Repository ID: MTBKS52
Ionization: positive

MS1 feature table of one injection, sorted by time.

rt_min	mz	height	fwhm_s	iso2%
16.37	406.330	5.4e1	17	-
16.37	540.543	4.5e1	10	-
16.37	616.572	4.5e1	4	-
16.37	678.671	4.4e1	7	-
16.37	662.647	4.3e1	7	-
16.37	666.685	4.0e1	6	-
16.37	243.889	3.2e1	8	-
16.37	549.518	3.0e1	6	-
16.37	441.336	2.7e1	9	-
16.37	631.591	2.7e1	8	-
16.37	691.680	2.5e1	8	-
16.37	391.291	2.3e1	11	-
16.37	100.009	1.2e1	5	-
16.37	730.553	8.1e0	4	-
16.38	648.633	5.3e1	7	-
16.38	534.499	3.7e1	6	-
16.39	536.516	5.1e1	18	-
16.39	676.668	4.0e1	7	-
16.39	614.562	3.8e1	5	-
16.39	512.512	3.5e1	5	-
16.39	599.532	1.9e1	5	-
16.39	530.487	1.2e1	4	-
16.40	674.659	4.1e1	19	-
16.40	521.473	2.5e1	3	-
16.40	113.016	1.4e1	6	-
16.41	581.573	4.2e1	5	-
16.41	603.561	3.9e1	10	-
16.41	702.674	2.9e1	7	-
16.41	525.520	2.8e1	7	-
16.41	556.570	2.7e1	10	-
16.41	719.547	1.5e1	4	-
16.41	545.482	1.3e1	5	-
16.41	124.088	1.3e1	17	-
16.41	579.398	9.1e0	4	-
16.41	616.579	4.5e1	7	-
16.41	537.513	3.6e1	16	-
16.41	587.522	3.3e1	2	-
16.41	170.098	1.5e1	5	-
16.41	472.485	1.3e1	8	-
16.42	607.584	4.9e1	6	-
16.42	650.653	4.5e1	4	-
16.42	635.632	3.7e1	17	-
16.42	572.514	2.3e1	6	-
16.43	539.529	3.4e1	13	-
16.43	531.363	1.6e1	4	-
16.43	509.358	1.2e1	4	-
16.44	522.507	3.2e1	3	-
16.44	533.380	1.7e1	4	-
16.44	336.325	1.5e1	5	-
16.44	517.455	1.3e1	4	-
16.45	548.517	4.2e1	5	-
16.45	621.610	3.7e1	7	-
16.45	660.648	3.6e1	4	-
16.45	496.485	3.1e1	5	-
16.45	520.492	2.9e1	8	-
16.45	527.523	1.8e1	4	-
16.45	612.646	1.7e1	5	-
16.45	665.690	1.7e1	5	-
16.45	789.607	1.5e1	3	-
16.45	105.957	1.5e1	10	-
16.45	544.491	1.3e1	4	-
16.45	477.388	1.2e1	4	-
16.46	630.593	4.7e1	24	-
16.46	591.552	4.0e1	6	-
16.46	526.527	3.9e1	14	-
16.46	609.621	3.9e1	4	-
16.46	533.485	3.0e1	9	-
16.46	140.995	2.1e1	8	-
16.46	341.264	1.7e1	9	-
16.46	422.367	1.3e1	5	-
16.46	624.639	4.4e1	9	-
16.46	380.335	1.8e1	4	-
16.46	335.276	1.4e1	5	-
16.47	610.628	4.9e1	11	-
16.47	619.583	4.0e1	4	-
16.47	749.545	2.8e1	5	-
16.47	615.546	2.8e1	4	-
16.47	533.474	2.1e1	8	-
16.47	422.367	1.3e1	5	-
16.48	638.648	4.5e1	7	-
16.48	651.650	3.1e1	6	-
16.48	586.519	3.0e1	6	-
16.48	429.318	2.5e1	4	-
16.48	691.520	1.4e1	4	-
16.49	551.537	3.4e1	6	-
16.49	313.233	3.2e1	5	-
16.49	217.104	2.9e1	4	-
16.49	243.883	2.8e1	9	-
16.49	617.577	2.5e1	9	-
16.49	726.675	1.3e1	5	-
16.50	648.645	5.1e1	10	-
16.50	700.579	4.3e1	4	-
16.50	184.989	4.1e1	11	-
16.50	581.583	3.7e1	4	-
16.50	654.602	2.2e1	3	-
16.50	633.473	1.0e1	5	-
16.51	574.528	3.7e1	4	-
16.51	139.991	3.4e1	3	-
16.51	613.535	2.0e1	5	-
16.51	384.352	1.1e1	3	-
16.51	146.980	4.1e1	16	-
16.51	559.469	3.3e1	5	-
16.51	546.504	2.6e1	6	-
16.51	523.490	2.4e1	3	-
16.51	470.473	1.1e1	4	-
16.52	539.529	3.4e1	4	-
16.52	686.653	3.1e1	4	-
16.52	589.544	2.8e1	4	-
16.52	639.669	2.0e1	9	-
16.52	380.329	1.5e1	8	-
16.52	452.425	1.0e1	4	-
16.52	463.399	1.0e1	4	-
16.53	605.576	4.3e1	10	-
16.53	554.555	4.1e1	4	-
16.53	688.658	3.3e1	4	-
16.53	508.478	3.1e1	7	-
16.53	619.596	2.7e1	4	-
16.53	528.548	1.6e1	4	-
16.53	499.402	1.2e1	4	-
16.54	561.515	3.6e1	4	-
16.54	652.674	3.5e1	5	-
16.55	633.598	3.9e1	4	-
16.55	548.518	3.6e1	3	-
16.55	702.671	3.0e1	4	-
16.55	535.500	2.8e1	5	-
16.55	139.988	2.4e1	6	-
16.55	476.421	9.1e0	5	-
16.56	690.672	4.3e1	8	-
16.56	522.499	3.9e1	9	-
16.56	357.268	3.3e1	3	-
16.56	445.318	3.1e1	3	-
16.56	512.518	2.7e1	7	-
16.56	699.622	1.3e1	4	-
16.57	612.182	3.8e1	8	-
16.57	575.527	2.8e1	10	-
16.57	684.632	2.7e1	5	-
16.57	557.470	2.6e1	3	-
16.57	558.489	2.4e1	6	-
16.57	570.595	2.2e1	6	-
16.57	597.617	2.1e1	3	-
16.57	715.198	1.7e1	5	-
16.57	746.749	1.4e1	8	-
16.57	514.534	1.4e1	4	-
16.57	649.456	1.0e1	4	-
16.57	687.568	9.0e0	5	-
16.57	385.292	3.4e1	10	-
16.57	601.533	3.1e1	9	-
16.57	718.714	2.6e1	5	-
16.57	673.647	2.0e1	6	-
16.58	338.341	5.4e1	17	-
16.58	660.649	4.7e1	3	-
16.58	581.582	3.7e1	4	-
16.58	626.657	2.1e1	6	-
16.59	568.580	5.3e1	4	-
16.59	406.331	3.8e1	4	-
16.59	603.550	3.3e1	11	-
16.59	520.493	2.5e1	9	-
16.59	571.484	2.2e1	9	-
16.59	763.509	1.9e1	3	-
16.59	415.296	1.9e1	4	-
16.60	593.582	4.3e1	13	-
16.60	635.624	3.4e1	6	-
16.60	609.621	3.3e1	4	-
16.60	217.106	3.0e1	13	-
16.60	706.703	1.8e1	3	-
16.60	479.423	9.2e0	5	-
16.61	550.534	5.5e1	9	-
16.61	632.607	5.4e1	7	-
16.61	548.510	3.9e1	7	-
16.61	567.568	3.7e1	4	-
16.61	658.626	3.4e1	5	-
16.61	546.492	2.9e1	6	-
16.61	399.306	2.6e1	3	-
16.61	557.468	1.8e1	6	-
16.61	327.245	1.4e1	3	-
16.62	644.612	4.9e1	21	-
16.62	313.237	3.8e1	3	-
16.62	529.422	3.4e1	5	-
16.62	102.128	2.4e1	13	-
16.62	625.189	2.3e1	5	-
16.62	484.475	2.1e1	6	-
16.62	506.470	2.1e1	7	-
16.62	526.432	2.0e1	5	-
16.62	339.342	1.6e1	5	-
16.62	626.195	1.6e1	5	-
16.62	554.564	4.4e1	6	-
16.62	638.661	3.5e1	8	-
16.62	617.571	2.8e1	7	-
16.62	523.501	2.8e1	4	-
16.62	599.526	2.7e1	7	-
16.62	539.530	2.7e1	4	-
16.62	626.637	2.5e1	4	-
16.62	645.597	2.3e1	3	-
16.62	397.316	1.6e1	4	-
16.62	555.436	1.0e1	7	-
16.63	524.517	4.7e1	14	-
16.63	664.671	4.4e1	7	-
16.63	574.524	3.6e1	5	-
16.63	577.547	3.4e1	5	-
16.63	686.659	3.2e1	4	-
16.63	740.699	2.1e1	4	-
16.64	576.545	5.1e1	6	-
16.64	660.635	3.9e1	7	-
16.64	672.636	3.8e1	7	-
16.64	526.531	3.6e1	14	-
16.64	443.332	3.3e1	13	-
16.64	623.618	2.9e1	3	-
16.64	556.569	2.3e1	7	-
16.64	585.475	1.5e1	4	-
16.64	105.954	1.4e1	8	-
16.65	509.479	1.8e1	8	-
16.65	139.990	1.3e1	4	-
16.66	662.670	4.7e1	6	-
16.66	616.575	4.1e1	9	-
16.66	551.532	3.7e1	5	-
16.66	522.511	3.2e1	5	-
16.66	647.633	2.9e1	6	-
16.66	561.503	2.8e1	4	-
16.67	646.629	4.4e1	10	-
16.67	540.545	4.3e1	5	-
16.67	525.524	2.3e1	4	-
16.68	649.635	4.3e1	5	-
16.68	357.261	4.3e1	9	-
16.68	406.337	3.0e1	5	-
16.68	663.465	2.5e1	4	-
16.68	708.497	1.6e1	4	-
16.68	604.574	5.5e1	5	-
16.68	436.340	5.4e1	4	-
16.68	607.601	4.4e1	2	-
16.68	261.143	3.5e1	6	-
16.68	688.677	3.1e1	2	-
16.68	586.517	2.8e1	5	-
16.68	698.652	1.6e1	5	-
16.69	579.567	4.6e1	10	-
16.69	313.236	3.1e1	10	-
16.69	112.018	2.4e1	3	-
16.69	657.601	1.9e1	4	-
16.69	611.191	1.4e1	3	-
16.70	610.625	4.6e1	7	-
16.70	576.554	4.5e1	3	-
16.70	512.511	3.7e1	3	-
16.70	587.529	2.7e1	6	-
16.70	511.505	1.9e1	3	-
16.70	665.440	1.2e1	5	-
16.71	552.547	5.4e1	5	-
16.71	678.682	3.4e1	4	-
16.71	574.527	3.1e1	3	-
16.71	597.602	2.7e1	6	-
16.71	584.605	2.5e1	5	-
16.71	623.642	2.0e1	4	-
16.71	641.595	1.8e1	3	-
16.71	726.687	1.7e1	4	-
16.71	139.987	1.2e1	4	-
16.71	609.501	1.2e1	4	-
16.71	488.422	7.5e0	5	-
16.72	596.618	5.6e1	4	-
16.72	385.303	3.3e1	4	-
16.72	635.637	3.2e1	4	-
16.72	611.641	1.9e1	5	-
16.73	554.558	4.8e1	15	-
16.73	650.648	4.7e1	5	-
16.73	534.499	4.1e1	12	-
16.73	504.444	1.3e1	7	-
16.73	149.930	1.1e1	6	-
16.73	588.534	4.9e1	5	-
16.73	630.585	4.6e1	4	-
16.73	600.549	3.9e1	4	-
16.73	589.546	3.6e1	4	-
16.73	677.659	3.0e1	7	-
16.73	643.599	1.8e1	4	-
16.73	533.363	1.7e1	6	-
16.74	662.652	4.6e1	17	-
16.74	642.588	2.9e1	13	-
16.74	112.014	1.9e1	5	-
16.74	250.176	1.4e1	5	-
16.75	357.267	4.2e1	4	-
16.75	690.678	3.6e1	5	-
16.75	563.532	3.4e1	5	-
16.75	666.697	3.2e1	5	-
16.75	570.596	2.8e1	7	-
16.75	692.702	2.6e1	4	-
16.75	612.536	2.1e1	6	-
16.75	715.188	1.1e1	5	-
16.76	614.548	3.6e1	4	-
16.76	401.285	3.4e1	7	-
16.76	626.554	2.4e1	5	-
16.76	728.682	2.1e1	5	-
16.76	710.627	1.3e1	5	-
16.77	688.665	3.8e1	3	-
16.77	609.611	3.7e1	6	-
16.77	341.266	3.1e1	3	-
16.77	103.955	2.5e1	6	-
16.77	528.418	1.7e1	4	-
16.77	705.517	1.4e1	5	-
16.77	265.957	1.0e1	3	-
16.78	664.675	4.6e1	8	-
16.78	548.523	4.4e1	4	-
16.78	678.672	4.2e1	5	-
16.78	539.528	3.4e1	7	-
16.78	443.330	3.4e1	6	-
16.78	587.528	2.8e1	8	-
16.78	495.465	1.8e1	4	-
16.78	519.457	1.6e1	3	-
16.78	129.988	1.5e1	9	-
16.78	675.681	1.5e1	6	-
16.78	499.403	1.5e1	3	-
16.78	170.094	1.5e1	14	-
16.79	596.607	5.4e1	7	-
16.79	548.511	4.3e1	4	-
16.79	313.239	3.8e1	3	-
16.79	102.125	3.3e1	4	-
16.79	445.317	3.0e1	7	-
16.79	535.491	3.0e1	4	-
16.79	572.514	2.9e1	5	-
16.79	700.657	2.8e1	5	-
16.79	521.479	2.0e1	4	-
16.79	452.413	1.9e1	4	-
16.79	720.732	1.6e1	7	-
16.79	279.157	1.3e1	6	-
16.79	676.666	4.7e1	3	-
16.79	652.670	4.1e1	8	-
16.79	647.622	3.0e1	5	-
16.79	358.267	1.4e1	4	-
16.79	467.425	9.1e0	4	-
16.80	538.525	4.9e1	4	-
16.80	595.590	4.2e1	6	-
16.80	601.528	3.7e1	7	-
16.80	600.540	3.5e1	10	-
16.80	637.628	3.2e1	8	-
16.80	585.513	2.4e1	4	-
16.80	415.281	2.4e1	4	-
16.80	557.472	2.2e1	7	-
16.80	513.396	1.1e1	3	-
16.81	524.512	5.0e1	18	-
16.81	635.614	3.2e1	3	-
16.81	693.677	1.8e1	3	-
16.81	621.427	1.7e1	8	-
16.81	721.534	1.6e1	5	-
16.81	555.458	1.5e1	3	-
16.81	679.484	8.6e0	6	-
16.82	621.603	4.1e1	10	-
16.82	574.530	3.8e1	2	-
16.82	553.559	3.7e1	4	-
16.82	575.524	3.0e1	5	-
16.82	629.568	2.6e1	5	-
16.82	102.091	1.7e1	3	-
16.83	664.660	4.9e1	7	-
16.83	414.277	3.9e1	3	-
16.83	399.310	3.5e1	10	-
16.83	558.502	2.9e1	8	-
16.83	712.664	2.4e1	8	-
16.83	668.608	2.0e1	5	-
16.83	459.337	1.5e1	4	-
16.83	493.442	1.4e1	4	-
16.83	696.637	1.4e1	6	-
16.84	614.569	3.8e1	5	-
16.84	670.624	3.2e1	19	-
16.84	507.461	2.0e1	7	-
16.84	758.754	1.0e1	3	-
16.84	540.551	4.9e1	3	-
16.84	579.555	4.6e1	4	-
16.84	638.666	4.5e1	4	-
16.84	660.648	4.3e1	4	-
16.84	661.636	3.2e1	7	-
16.84	553.534	3.0e1	3	-
16.84	732.721	1.5e1	4	-
16.84	491.428	1.4e1	4	-
16.85	616.575	5.5e1	12	-
16.85	658.625	4.5e1	8	-
16.85	609.602	3.9e1	3	-
16.85	520.479	3.0e1	12	-
16.85	537.507	3.0e1	5	-
16.85	528.420	2.9e1	9	-
16.85	625.643	2.9e1	4	-
16.85	149.027	2.7e1	4	-
16.85	564.195	2.6e1	5	-
16.85	543.118	2.1e1	5	-
16.85	657.607	1.9e1	3	-
16.85	136.022	1.7e1	4	-
16.85	505.460	1.5e1	6	-
16.85	463.399	1.1e1	4	-
16.86	674.647	4.2e1	16	-
16.86	539.159	4.1e1	5	-
16.86	599.523	3.4e1	7	-
16.86	443.331	2.9e1	7	-
16.86	217.112	2.9e1	5	-
16.86	551.177	2.2e1	5	-
16.86	506.455	2.0e1	7	-
16.86	666.601	1.8e1	5	-
16.87	568.580	5.2e1	13	-
16.87	562.529	4.9e1	3	-
16.87	602.559	4.9e1	36	-
16.87	607.585	4.2e1	5	-
16.87	586.532	3.2e1	3	-
16.87	584.596	2.9e1	4	-
16.87	111.021	2.2e1	6	-
16.87	103.960	2.0e1	6	-
16.87	541.564	1.9e1	4	-
16.87	726.678	1.9e1	4	-
16.87	708.500	1.4e1	5	-
